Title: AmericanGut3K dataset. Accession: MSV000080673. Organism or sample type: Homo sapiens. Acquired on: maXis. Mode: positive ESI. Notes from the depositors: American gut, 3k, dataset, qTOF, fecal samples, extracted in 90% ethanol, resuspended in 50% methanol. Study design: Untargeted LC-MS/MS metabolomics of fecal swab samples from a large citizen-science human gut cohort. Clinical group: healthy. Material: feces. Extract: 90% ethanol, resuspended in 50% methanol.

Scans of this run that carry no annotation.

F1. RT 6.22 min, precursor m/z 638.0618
[89.0582, 820] [121.0626, 337] [133.0858, 999] [177.1133, 659] [221.1404, 337] [247.2055, 361]
[291.2297, 347] [636.0703, 328] [636.4120, 432] [638.0567, 953]

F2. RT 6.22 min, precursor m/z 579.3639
[89.0583, 810] [127.1466, 266] [133.0855, 819] [166.0889, 304] [177.1100, 999] [221.1358, 355]
[232.1276, 278] [291.2333, 278] [451.2334, 267] [579.3571, 392]

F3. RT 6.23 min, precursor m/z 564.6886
[85.0996, 584] [87.0423, 263] [89.0583, 959] [133.0850, 999] [166.0897, 492] [177.1120, 659]
[210.1162, 343] [232.1313, 327] [291.2311, 290] [564.6824, 344]

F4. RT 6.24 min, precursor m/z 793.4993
[85.1022, 109] [89.0572, 306] [133.0857, 321] [177.1104, 225] [221.1412, 125] [247.2069, 184]
[291.2308, 179] [782.9916, 126] [790.9993, 913] [791.5034, 999]

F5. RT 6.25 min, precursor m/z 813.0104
[89.0577, 301] [133.0853, 438] [177.1114, 253] [227.2008, 311] [247.2054, 137] [291.2326, 157]
[802.5200, 96] [810.5382, 402] [811.0322, 492] [813.0167, 999]

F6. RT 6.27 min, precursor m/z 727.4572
[89.0582, 295] [133.0849, 469] [177.1115, 333] [221.1384, 160] [227.1998, 985] [247.2045, 159]
[265.1665, 168] [291.2311, 132] [724.9592, 999] [725.4598, 879]

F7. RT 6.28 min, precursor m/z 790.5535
[89.0593, 165] [133.0851, 161] [177.1105, 98] [227.2004, 999] [228.2034, 131] [247.2038, 45]
[773.5302, 49] [788.5206, 91] [789.0247, 88] [790.5517, 496]

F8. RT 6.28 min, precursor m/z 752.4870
[89.0582, 42] [133.0850, 38] [177.1095, 30] [221.1363, 38] [551.3002, 38] [749.4516, 327]
[749.9510, 264] [750.4539, 140] [750.9553, 56] [752.4868, 999]

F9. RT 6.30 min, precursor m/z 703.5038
[89.0586, 98] [133.0848, 130] [227.2002, 999] [228.2036, 156] [685.4731, 91] [686.4821, 44]
[703.5031, 181]

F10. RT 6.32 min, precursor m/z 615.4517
[89.0588, 71] [133.0849, 96] [177.1117, 47] [227.2001, 999] [228.2038, 152] [597.4205, 178]
[598.4237, 78] [615.4518, 228]

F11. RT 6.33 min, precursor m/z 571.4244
[89.0585, 47] [133.0850, 53] [227.2001, 999] [228.2036, 151] [553.3957, 148] [554.3987, 45]
[571.4233, 109]

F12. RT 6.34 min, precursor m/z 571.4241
[89.0583, 59] [133.0844, 58] [227.2001, 999] [228.2035, 168] [553.3940, 157] [554.3984, 46]
[571.4252, 122]

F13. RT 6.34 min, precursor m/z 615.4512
[89.0583, 47] [133.0850, 80] [227.1998, 999] [228.2034, 146] [597.4208, 142] [598.4252, 41]
[615.4507, 145]

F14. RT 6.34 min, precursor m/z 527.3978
[133.0855, 45] [227.1999, 999] [228.2032, 156] [509.3677, 163] [510.3680, 41] [527.3970, 64]

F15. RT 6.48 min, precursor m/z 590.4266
[89.0580, 253] [133.0851, 316] [165.0930, 93] [177.1097, 139] [247.2049, 250] [291.2292, 198]
[447.2606, 91] [573.3995, 407] [574.4016, 144] [590.4296, 999]

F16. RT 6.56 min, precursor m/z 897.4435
[583.2954, 77] [595.3502, 79] [716.3993, 97] [717.3871, 87] [777.4013, 122] [835.4426, 81]
[837.4286, 160] [894.4522, 78] [895.4678, 686] [897.4509, 999]

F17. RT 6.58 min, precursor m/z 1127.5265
[377.2379, 107] [446.3061, 136] [947.4813, 166] [1007.5018, 111] [1054.6045, 120] [1067.5122, 157]
[1068.5283, 107] [1069.5168, 107] [1125.5481, 581] [1127.5243, 999]

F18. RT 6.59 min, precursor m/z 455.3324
[89.0620, 68] [115.0360, 125] [120.0838, 76] [243.1734, 76] [267.1875, 70] [340.1343, 87]
[440.5045, 99] [441.3250, 95] [453.2820, 63] [455.3354, 999]

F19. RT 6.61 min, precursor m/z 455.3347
[95.0842, 63] [113.0954, 55] [115.0395, 83] [127.1468, 74] [191.1772, 57] [265.1718, 77]
[268.1941, 63] [417.2318, 129] [418.2502, 107] [455.3336, 999]

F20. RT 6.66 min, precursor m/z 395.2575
[89.0497, 65] [115.0742, 51] [129.1053, 61] [177.1107, 68] [192.9806, 63] [350.3456, 213]
[353.2813, 80] [393.2111, 197] [393.3518, 96] [395.2543, 999]

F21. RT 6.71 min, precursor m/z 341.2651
[84.0789, 35] [103.0873, 42] [123.0410, 44] [182.1005, 42] [209.1504, 35] [250.0761, 36]
[279.2282, 57] [282.1931, 38] [301.1524, 44] [341.2655, 999]

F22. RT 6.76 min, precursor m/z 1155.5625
[209.1363, 75] [675.4113, 87] [855.4680, 129] [975.5076, 119] [1037.5428, 101] [1095.5476, 83]
[1151.5624, 139] [1152.5673, 125] [1153.5867, 373] [1155.5608, 999]

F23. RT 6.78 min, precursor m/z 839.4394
[539.3266, 110] [597.3710, 142] [599.3528, 101] [717.4110, 89] [719.3936, 150] [779.4349, 94]
[835.4404, 158] [836.4597, 93] [837.4597, 309] [839.4458, 999]

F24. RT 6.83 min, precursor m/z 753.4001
[631.3845, 91] [633.3498, 112] [691.4218, 104] [693.3853, 263] [694.3805, 75] [749.4265, 114]
[750.5461, 82] [751.4249, 314] [751.5219, 166] [753.4044, 999]

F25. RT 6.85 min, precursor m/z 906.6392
[89.0603, 97] [133.0910, 150] [255.2314, 999] [256.2353, 315] [683.4009, 113] [723.4338, 155]
[843.4816, 94] [849.4130, 149] [903.5906, 97] [906.6431, 636]

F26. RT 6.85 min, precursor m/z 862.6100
[89.0564, 95] [133.0851, 119] [177.1130, 100] [255.2312, 999] [256.2336, 140] [862.6158, 354]

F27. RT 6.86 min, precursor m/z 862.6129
[89.0591, 54] [133.0840, 92] [177.1113, 64] [255.2316, 999] [256.2345, 190] [309.1850, 45]
[862.6101, 543]

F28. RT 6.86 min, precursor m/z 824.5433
[213.1630, 15] [255.2292, 27] [256.2348, 24] [595.3269, 33] [596.3323, 16] [763.3918, 29]
[821.5742, 24] [822.0157, 16] [822.8600, 15] [824.5436, 999]

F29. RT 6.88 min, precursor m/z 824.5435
[256.2326, 18] [257.2365, 20] [595.3381, 17] [820.5909, 16] [821.5223, 15] [821.6036, 12]
[822.5193, 13] [824.5438, 999]

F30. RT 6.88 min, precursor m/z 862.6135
[89.0583, 61] [133.0848, 169] [177.1109, 61] [255.2313, 999] [256.2358, 149] [846.5908, 48]
[862.6048, 589]

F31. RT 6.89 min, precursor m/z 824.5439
[89.0586, 14] [177.1139, 13] [255.2298, 25] [256.2345, 55] [595.3376, 16] [820.6029, 28]
[820.9824, 14] [821.5939, 22] [824.5428, 999]

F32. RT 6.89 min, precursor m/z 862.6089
[89.0595, 86] [133.0823, 102] [177.1107, 45] [255.2309, 999] [256.2356, 75] [547.3787, 41]
[639.3586, 58] [779.5155, 55] [862.6079, 712]

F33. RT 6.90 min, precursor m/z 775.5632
[89.0581, 59] [133.0858, 85] [177.1105, 47] [255.2313, 999] [256.2344, 162] [757.5339, 51]
[775.5608, 200]

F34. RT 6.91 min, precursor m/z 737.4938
[735.4868, 999] [737.4944, 110]

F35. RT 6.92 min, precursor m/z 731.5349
[89.0588, 42] [133.0848, 63] [255.2311, 999] [256.2335, 187] [713.5057, 124] [714.5088, 51]
[731.5374, 369]

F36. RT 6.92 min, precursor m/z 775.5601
[89.0591, 77] [133.0848, 93] [255.2307, 999] [256.2350, 254] [551.3061, 48] [757.5319, 52]
[775.5659, 262]

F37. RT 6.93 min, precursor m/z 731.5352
[89.0604, 43] [133.0850, 67] [255.2316, 999] [256.2375, 175] [713.5055, 83] [731.5351, 252]

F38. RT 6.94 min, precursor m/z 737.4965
[735.4879, 999] [737.4941, 118]

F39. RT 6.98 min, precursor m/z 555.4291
[255.2315, 999] [256.2363, 172] [537.3992, 162] [538.4042, 59] [555.4263, 45]

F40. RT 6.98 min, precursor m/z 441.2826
[87.0423, 26] [132.0676, 26] [187.0629, 31] [231.0865, 24] [239.1500, 32] [280.9232, 18]
[352.2572, 19] [412.3256, 19] [439.2739, 18] [441.2817, 999]

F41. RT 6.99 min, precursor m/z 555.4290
[255.2314, 999] [256.2349, 172] [537.3982, 160] [538.4009, 43] [555.4318, 99]

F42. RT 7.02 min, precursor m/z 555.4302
[133.0849, 43] [255.2314, 999] [256.2344, 177] [537.3995, 132] [555.4311, 66]

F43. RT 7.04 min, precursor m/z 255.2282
[147.1130, 52] [160.0638, 29] [200.1297, 34] [201.1315, 41] [214.2132, 30] [255.2309, 999]

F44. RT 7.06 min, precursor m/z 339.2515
[76.0362, 86] [97.0998, 83] [126.9729, 48] [158.1179, 131] [188.0165, 64] [188.8446, 54]
[205.1939, 72] [325.1827, 59] [337.1677, 59] [339.2490, 999]

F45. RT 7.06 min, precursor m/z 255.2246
[85.1012, 605] [95.0868, 787] [105.0735, 848] [211.0727, 696] [213.9562, 999] [214.2192, 696]
[239.1463, 878]

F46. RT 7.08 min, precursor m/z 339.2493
[123.1143, 77] [158.1122, 80] [169.1589, 49] [183.0838, 57] [260.1291, 77] [297.1844, 77]
[297.3268, 75] [321.9723, 57] [337.2588, 52] [339.2528, 999]

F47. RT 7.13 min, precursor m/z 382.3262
[100.0749, 999] [101.0828, 201] [118.0867, 234] [195.1213, 314] [321.3438, 145] [325.2668, 282]
[338.3411, 330] [360.3341, 234] [365.2749, 234]

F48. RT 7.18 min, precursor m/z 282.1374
[207.0927, 129] [222.1157, 146] [231.1201, 135] [241.1191, 243] [242.2847, 220] [250.1322, 163]
[252.1009, 143] [252.1283, 999] [264.1403, 123] [282.1412, 767]

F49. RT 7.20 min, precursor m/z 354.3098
[77.0001, 110] [97.0494, 85] [114.0935, 124] [147.0820, 94] [283.8701, 88] [295.2980, 96]
[313.2904, 154] [331.3027, 999] [338.3114, 107] [338.3393, 297]

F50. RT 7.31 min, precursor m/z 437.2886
[83.0109, 97] [98.9841, 573] [127.1505, 88] [128.9534, 94] [203.1759, 88] [319.3093, 97]
[371.3846, 97] [377.2659, 241] [378.2676, 112] [437.2849, 999]

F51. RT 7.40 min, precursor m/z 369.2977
[107.0814, 67] [115.0552, 103] [119.0800, 88] [122.1050, 72] [123.1115, 70] [161.1285, 57]
[261.2643, 98] [350.3217, 59] [367.2657, 114] [369.2953, 999]

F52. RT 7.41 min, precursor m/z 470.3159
[150.1375, 277] [177.1094, 270] [231.1717, 203] [283.2612, 999] [284.2702, 297] [289.0684, 216]
[303.1530, 405] [355.2989, 216] [412.2270, 196] [468.3529, 391]

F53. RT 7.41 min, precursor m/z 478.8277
[89.0566, 141] [123.1161, 95] [133.0850, 158] [173.1128, 83] [188.0736, 89] [220.1110, 95]
[221.1525, 95] [283.1670, 187] [283.2625, 999] [477.3087, 121]

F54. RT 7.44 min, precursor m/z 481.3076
[89.0590, 48] [133.0835, 145] [166.0911, 35] [177.1097, 94] [239.2457, 39] [283.2625, 338]
[284.2686, 28] [470.3148, 23] [479.3240, 33] [481.3078, 999]

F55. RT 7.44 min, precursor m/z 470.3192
[89.0591, 87] [109.1022, 116] [219.1888, 97] [221.2333, 135] [223.1704, 116] [283.2628, 999]
[284.2628, 296] [412.9921, 90] [468.3377, 177] [470.3157, 119]

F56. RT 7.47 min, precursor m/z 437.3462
[89.0564, 135] [98.9820, 999] [116.9971, 377] [133.0853, 250] [163.1116, 148] [283.2658, 474]
[284.2630, 182] [377.2890, 157] [389.8232, 135] [435.3049, 152]

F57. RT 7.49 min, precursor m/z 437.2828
[89.0590, 88] [98.9827, 967] [109.0994, 69] [283.1761, 76] [283.2613, 196] [284.2728, 91]
[285.2722, 71] [377.2717, 255] [378.2648, 76] [437.2844, 999]

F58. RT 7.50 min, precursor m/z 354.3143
[77.0068, 134] [95.0162, 199] [99.0641, 86] [129.0717, 82] [147.0810, 105] [313.2913, 296]
[314.3097, 105] [331.3015, 999] [332.3025, 190] [349.3124, 245]

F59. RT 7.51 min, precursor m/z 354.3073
[93.0334, 100] [99.0627, 129] [107.0486, 78] [131.0888, 67] [139.1459, 78] [147.0808, 78]
[313.2899, 309] [331.2990, 999] [332.2970, 102] [349.3032, 91]

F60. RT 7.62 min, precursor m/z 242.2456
[84.0774, 77] [85.1016, 212] [121.0638, 77] [215.0637, 178] [224.2415, 98] [225.0575, 94]
[242.2478, 999]

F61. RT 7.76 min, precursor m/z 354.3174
[95.0146, 136] [117.0712, 136] [121.0718, 126] [143.0876, 102] [313.2944, 365] [314.3008, 129]
[331.3011, 999] [332.3064, 156] [333.3010, 143] [354.3145, 319]

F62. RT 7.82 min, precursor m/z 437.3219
[98.9836, 644] [109.0617, 29] [267.1711, 27] [280.2303, 32] [391.3586, 26] [421.1310, 38]
[435.2925, 29] [435.3544, 57] [437.3226, 999]

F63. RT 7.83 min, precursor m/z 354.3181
[77.0062, 94] [147.0836, 107] [149.0994, 100] [313.2903, 244] [314.3078, 100] [331.3022, 999]
[332.3065, 228] [333.2939, 81] [349.3130, 115] [354.3169, 407]

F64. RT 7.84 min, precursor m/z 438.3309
[98.9817, 999] [109.0996, 148] [116.9939, 313] [123.1150, 201] [239.0378, 284] [261.2561, 171]
[296.2712, 166] [321.3080, 160] [369.2146, 189] [438.3276, 739]

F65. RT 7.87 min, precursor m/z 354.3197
[77.0056, 171] [99.0636, 82] [117.0523, 82] [117.0713, 239] [308.2776, 82] [331.2999, 999]
[332.3035, 154] [343.8635, 82] [349.3055, 124] [354.3232, 414]

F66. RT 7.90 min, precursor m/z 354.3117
[93.0344, 137] [95.0186, 304] [97.0455, 130] [109.1144, 130] [295.2802, 208] [313.2925, 420]
[331.3048, 999] [333.3002, 149] [349.3094, 156] [350.3085, 156]

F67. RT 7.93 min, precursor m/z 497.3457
[177.1116, 182] [311.2935, 530] [312.2954, 158] [436.3742, 110] [477.4008, 210] [494.3120, 166]
[494.5610, 515] [495.3350, 132] [495.5759, 214] [497.3420, 999]

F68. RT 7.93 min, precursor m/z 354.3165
[77.0029, 231] [122.0728, 122] [127.0933, 140] [131.0865, 186] [145.1035, 116] [310.3400, 110]
[313.2873, 320] [331.3013, 999] [332.3029, 265] [354.3188, 639]

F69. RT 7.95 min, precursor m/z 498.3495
[89.0574, 253] [95.0869, 169] [133.0825, 197] [159.8228, 162] [177.1120, 475] [311.2928, 999]
[312.2969, 541] [495.3307, 401] [495.5832, 274] [498.3476, 612]

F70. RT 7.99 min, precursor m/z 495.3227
[89.0559, 138] [95.0872, 101] [98.9787, 83] [133.0854, 139] [188.1035, 74] [229.0408, 74]
[311.2940, 814] [312.2936, 201] [477.3976, 94] [495.3211, 999]

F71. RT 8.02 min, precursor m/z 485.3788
[156.1211, 27] [173.1501, 43] [267.2682, 40] [311.2950, 173] [312.2151, 22] [312.2966, 24]
[377.2216, 24] [483.3169, 39] [483.3758, 53] [485.3824, 999]

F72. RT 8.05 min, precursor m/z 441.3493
[95.0896, 50] [116.0678, 47] [213.0638, 61] [310.7997, 45] [311.2949, 50] [312.2942, 92]
[340.3393, 61] [438.5037, 135] [439.5050, 123] [441.3531, 999]

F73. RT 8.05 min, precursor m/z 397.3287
[87.0986, 104] [116.0908, 80] [151.1072, 80] [159.1559, 59] [173.1349, 124] [184.0812, 62]
[190.0691, 114] [247.0463, 180] [250.2462, 145] [397.3304, 999]

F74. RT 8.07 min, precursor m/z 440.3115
[87.0468, 288] [100.9923, 408] [109.0996, 184] [126.1375, 200] [151.0750, 184] [166.0918, 208]
[363.2159, 296] [423.2053, 200] [437.3285, 208] [438.5005, 999]

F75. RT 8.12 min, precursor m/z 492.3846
[265.1828, 95] [311.2992, 999] [312.2956, 199] [334.1601, 82] [349.2021, 118] [355.9001, 92]
[373.2383, 82] [431.3344, 89] [490.4510, 118] [492.3872, 123]

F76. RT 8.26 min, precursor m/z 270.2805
[83.0855, 38] [85.0970, 49] [121.0956, 40] [132.0653, 43] [190.1177, 40] [210.1846, 58]
[213.1090, 45] [251.1656, 56] [268.2848, 52] [270.2809, 999]

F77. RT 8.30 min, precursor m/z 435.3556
[85.0962, 48] [98.9829, 999] [103.0543, 51] [116.9956, 118] [180.9843, 47] [282.1120, 54]
[311.2928, 152] [312.2974, 51] [433.3001, 126]

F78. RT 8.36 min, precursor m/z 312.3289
[112.0756, 84] [114.0887, 95] [129.0960, 98] [133.0979, 87] [217.1954, 90] [270.3060, 84]
[271.2946, 101] [276.8794, 92] [310.3075, 127] [312.3252, 999]

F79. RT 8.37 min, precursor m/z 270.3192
[85.1003, 106] [270.3171, 999]

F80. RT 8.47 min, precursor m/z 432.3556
[98.9823, 999] [109.1000, 371] [110.1037, 171] [151.0777, 103] [178.9995, 124] [191.1055, 281]
[198.9817, 88] [228.9944, 97] [247.0193, 105] [432.3532, 204]

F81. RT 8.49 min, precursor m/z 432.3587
[98.9821, 999] [182.9923, 86] [189.0908, 123] [191.1037, 340] [196.0027, 109] [197.0115, 150]
[198.9984, 95] [203.1116, 89] [229.0042, 89] [267.0877, 98]

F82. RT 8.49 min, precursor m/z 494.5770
[87.0410, 756] [97.1033, 972] [111.1145, 621] [165.1309, 729] [318.3122, 945] [375.2460, 702]
[446.7506, 756] [468.3498, 729] [492.8459, 999] [492.9975, 756]

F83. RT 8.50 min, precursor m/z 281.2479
[84.0792, 534] [101.0948, 517] [111.0793, 448] [117.0880, 465] [123.1169, 568] [141.1288, 861]
[179.1096, 500] [235.2379, 465] [259.8911, 482] [281.2438, 999]

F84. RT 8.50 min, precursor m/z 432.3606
[98.9829, 999] [109.1025, 164] [116.9941, 127] [151.0756, 89] [163.0730, 107] [164.0835, 103]
[188.1159, 79] [189.0983, 81] [191.1071, 202] [432.3608, 123]

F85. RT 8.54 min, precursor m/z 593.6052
[87.0428, 192] [117.0904, 276] [233.2241, 192] [309.3225, 295] [310.3095, 824] [311.2911, 573]
[327.3330, 331] [577.4813, 323] [591.4051, 189] [593.5992, 999]

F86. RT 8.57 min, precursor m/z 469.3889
[81.0666, 35] [167.0717, 40] [179.1095, 63] [280.8519, 37] [466.5329, 229] [467.1303, 39]
[467.3417, 71] [467.5031, 127] [467.5417, 236] [469.3850, 999]

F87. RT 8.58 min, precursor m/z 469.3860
[142.1293, 28] [165.0886, 26] [183.2100, 27] [242.2796, 27] [368.2358, 33] [466.5343, 172]
[467.3367, 114] [467.4965, 35] [467.5372, 154] [469.3873, 999]

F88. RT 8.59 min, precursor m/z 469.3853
[81.0704, 19] [179.1094, 15] [207.0349, 18] [290.2902, 15] [423.3248, 33] [466.2904, 21]
[466.5374, 188] [467.3346, 131] [467.5434, 76] [469.3856, 999]

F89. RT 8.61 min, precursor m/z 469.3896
[83.0664, 37] [126.0218, 54] [211.1092, 31] [341.2729, 29] [423.3403, 34] [466.5337, 304]
[467.3324, 135] [467.3692, 44] [467.5380, 120] [469.3874, 999]

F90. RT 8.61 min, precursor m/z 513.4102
[142.0248, 29] [146.1089, 28] [190.8971, 31] [200.1259, 29] [233.1746, 29] [369.3587, 34]
[423.9372, 39] [510.3748, 28] [511.3615, 238] [513.4159, 999]

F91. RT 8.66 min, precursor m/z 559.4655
[87.0424, 900] [99.0796, 563] [157.0985, 450] [175.1313, 929] [205.2021, 548] [247.0845, 464]
[326.2695, 478] [441.3801, 492] [529.3378, 478] [557.4575, 999]

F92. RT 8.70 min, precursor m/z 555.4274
[83.0820, 43] [152.1533, 41] [227.2012, 82] [228.2005, 60] [254.1548, 64] [316.2415, 52]
[552.5179, 65] [553.3394, 66] [553.4166, 61] [555.4219, 999]

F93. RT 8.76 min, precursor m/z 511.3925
[142.0249, 56] [157.1236, 69] [161.0779, 69] [162.1358, 56] [185.1382, 88] [256.2581, 98]
[340.1923, 77] [340.2931, 63] [508.5786, 67] [511.3974, 999]

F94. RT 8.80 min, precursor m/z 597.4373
[81.0303, 13] [87.0425, 33] [115.1101, 20] [117.0552, 13] [117.0906, 18] [173.1486, 13]
[214.1535, 21] [310.3099, 14] [594.6063, 20] [597.4337, 999]

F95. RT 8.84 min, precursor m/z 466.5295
[123.1158, 500] [168.0503, 579] [171.1310, 639] [201.1022, 460] [223.0693, 759] [225.0567, 560]
[264.2719, 999] [356.0814, 540] [464.2978, 519] [464.4478, 619]

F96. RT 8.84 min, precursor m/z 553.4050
[157.1237, 75] [175.1308, 48] [186.1229, 45] [233.1789, 48] [401.3277, 37] [551.3596, 60]
[551.4294, 42] [551.5095, 43] [551.7092, 50] [553.4077, 999]

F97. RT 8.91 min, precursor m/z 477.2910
[98.9832, 999] [117.0967, 59] [121.1004, 61] [267.1717, 301] [328.1003, 57] [365.1991, 64]
[421.2233, 76] [435.3665, 115] [436.3603, 106] [474.3531, 61]

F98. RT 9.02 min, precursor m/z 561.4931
[87.0426, 97] [124.0844, 106] [147.1171, 86] [279.2255, 95] [282.2857, 213] [309.3227, 120]
[310.3042, 160] [559.3824, 451] [559.4689, 999] [561.4894, 523]

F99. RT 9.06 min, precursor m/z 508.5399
[175.1329, 60] [183.2178, 63] [228.2091, 87] [257.2708, 54] [284.2967, 76] [310.3043, 65]
[338.0365, 60] [427.0737, 63] [453.3549, 56] [508.5458, 999]

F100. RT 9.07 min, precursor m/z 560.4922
[88.0473, 342] [117.0911, 552] [124.0879, 657] [125.0689, 552] [185.1163, 352] [273.1873, 409]
[282.2763, 999] [403.3618, 609] [435.3597, 362] [515.3138, 380]
